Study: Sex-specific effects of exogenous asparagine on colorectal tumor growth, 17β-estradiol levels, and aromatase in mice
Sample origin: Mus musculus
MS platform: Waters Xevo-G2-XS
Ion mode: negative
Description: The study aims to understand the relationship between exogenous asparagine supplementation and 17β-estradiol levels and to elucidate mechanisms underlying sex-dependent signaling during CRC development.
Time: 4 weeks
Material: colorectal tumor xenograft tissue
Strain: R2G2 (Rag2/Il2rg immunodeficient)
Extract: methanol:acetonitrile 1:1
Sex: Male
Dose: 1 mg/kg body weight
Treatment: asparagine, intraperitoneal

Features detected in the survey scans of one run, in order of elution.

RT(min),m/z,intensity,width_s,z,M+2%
9.74,294.888,1.5e3,7,-,-
9.75,196.991,4.0e3,24,-,-
9.75,352.855,1.1e3,20,-,-
9.76,178.981,9.8e2,23,-,-
9.77,370.866,2.0e3,19,-,-
9.77,272.884,7.4e2,5,-,-
9.78,234.921,1.7e3,4,-,-
9.78,334.935,9.3e2,19,-,-
9.79,281.244,8.6e2,6,-,-
9.80,214.911,2.2e3,23,1,-
9.80,283.263,1.3e3,14,1,-
9.80,316.926,1.1e3,17,-,-
9.81,274.880,3.2e3,9,-,-
9.81,265.147,8.2e2,2,-,-
9.83,256.959,1.5e3,12,-,-
9.83,294.890,1.3e3,3,-,-
9.85,258.919,7.8e2,3,-,-
9.85,215.073,7.8e2,2,-,-
9.86,255.232,1.2e3,3,-,-
9.86,648.628,8.2e2,11,1,-
9.87,274.877,3.0e3,6,-,-
9.88,294.885,1.1e3,4,1,-
9.88,119.015,9.4e2,16,-,-
9.88,281.247,1.0e3,6,-,-
9.90,265.147,1.1e3,7,1,-
9.91,274.880,2.4e3,2,-,-
9.92,255.229,1.3e3,23,-,-
9.92,337.900,8.8e2,4,-,-
9.93,474.840,9.5e2,23,1,-
9.95,396.864,2.2e3,24,-,-
9.97,272.881,7.9e2,9,-,-
9.97,395.868,7.6e2,12,-,-
9.98,313.928,8.3e2,12,-,-
9.99,335.900,8.4e2,32,-,-
9.99,281.244,9.0e2,3,-,-
10.00,358.876,8.9e2,19,-,-
10.01,156.010,1.5e3,15,-,-
10.01,725.484,1.1e3,7,-,-
10.04,265.147,1.0e3,4,-,-
10.04,148.111,8.6e2,22,-,-
